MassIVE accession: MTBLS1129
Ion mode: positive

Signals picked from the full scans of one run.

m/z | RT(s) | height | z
255.010 | 233 | 4.1e3 | -
282.903 | 233 | 3.8e3 | -
219.899 | 233 | 3.4e3 | -
229.142 | 233 | 3.1e3 | -
255.942 | 233 | 1.3e4 | -
273.951 | 233 | 4.4e3 | -
177.949 | 234 | 5.5e3 | -
257.979 | 235 | 3.9e3 | -
171.991 | 235 | 3.2e3 | -
256.954 | 236 | 3.9e3 | -
273.955 | 236 | 4.0e3 | -
689.971 | 236 | 3.5e3 | -
689.769 | 236 | 4.3e3 | -
775.322 | 236 | 4.3e3 | -
689.564 | 236 | 4.2e3 | -
218.148 | 237 | 6.0e3 | -
154.988 | 237 | 3.1e3 | -
282.903 | 237 | 3.8e3 | -
257.975 | 238 | 4.2e3 | -
278.024 | 240 | 3.1e3 | -
219.896 | 240 | 3.4e3 | -
316.052 | 241 | 1.7e4 | -
188.917 | 241 | 1.3e4 | -
318.875 | 241 | 1.2e4 | -
280.093 | 241 | 6.3e3 | -
229.140 | 241 | 4.0e3 | -
216.950 | 241 | 3.5e3 | -
511.280 | 241 | 3.8e3 | -
218.974 | 242 | 4.0e3 | -
177.949 | 242 | 5.4e3 | -
278.027 | 243 | 3.2e3 | -
369.141 | 243 | 6.4e3 | -
273.955 | 244 | 3.8e3 | -
480.273 | 244 | 4.9e3 | -
219.899 | 244 | 3.5e3 | -
782.238 | 244 | 3.2e3 | -
554.246 | 245 | 1.6e4 | 1
462.265 | 245 | 1.4e4 | 1
538.276 | 245 | 4.4e3 | -
480.281 | 245 | 4.3e3 | -
302.232 | 245 | 3.4e3 | -
313.150 | 246 | 3.3e3 | -
177.951 | 246 | 5.5e3 | -
427.266 | 246 | 3.1e3 | -
273.951 | 247 | 3.5e3 | -
296.115 | 248 | 1.1e4 | -
299.108 | 248 | 9.2e3 | -
177.949 | 249 | 5.3e3 | -
279.092 | 250 | 8.8e3 | -
126.994 | 250 | 4.7e3 | -
771.079 | 250 | 3.8e3 | 3
375.237 | 250 | 7.4e3 | 1
278.024 | 250 | 3.2e3 | -
613.300 | 251 | 1.6e4 | 1
612.291 | 251 | 3.5e3 | -
213.145 | 252 | 8.1e3 | -
471.181 | 253 | 1.6e4 | 1
599.285 | 253 | 1.0e4 | 1
231.904 | 253 | 6.5e3 | -
357.137 | 253 | 5.0e3 | -
226.178 | 253 | 5.2e3 | -
844.638 | 253 | 4.8e3 | -
844.237 | 253 | 4.8e3 | -
487.148 | 253 | 3.6e3 | -
261.107 | 254 | 8.6e3 | -
218.151 | 254 | 5.9e3 | -
844.432 | 254 | 5.5e3 | -
844.836 | 254 | 3.1e3 | -
147.035 | 254 | 4.6e3 | -
218.974 | 254 | 3.8e3 | -
307.181 | 254 | 3.8e3 | -
513.298 | 255 | 3.2e3 | -
219.896 | 255 | 3.4e3 | -
385.310 | 256 | 3.4e3 | -
231.907 | 256 | 6.9e3 | -
314.134 | 256 | 3.2e3 | -
290.073 | 257 | 1.0e4 | -
217.578 | 257 | 4.9e3 | -
292.069 | 257 | 4.6e3 | -
206.069 | 257 | 4.3e3 | -
202.215 | 257 | 9.1e3 | 1
279.092 | 258 | 8.3e3 | -
219.899 | 258 | 3.6e3 | -
358.256 | 259 | 1.1e4 | 1
262.110 | 259 | 7.7e3 | -
935.312 | 259 | 7.5e3 | 1
245.135 | 259 | 3.1e3 | -
935.323 | 259 | 7.8e3 | 1
219.896 | 260 | 4.1e3 | -
278.027 | 260 | 3.3e3 | -
262.236 | 260 | 1.3e4 | 1
759.284 | 260 | 4.7e3 | -
199.181 | 261 | 2.4e4 | 1
231.904 | 261 | 6.6e3 | -
219.899 | 261 | 3.8e3 | -
144.981 | 261 | 3.3e3 | -
301.077 | 261 | 3.1e3 | -
504.262 | 263 | 2.0e4 | 1
488.294 | 263 | 1.6e4 | 1
414.297 | 263 | 5.9e3 | 1
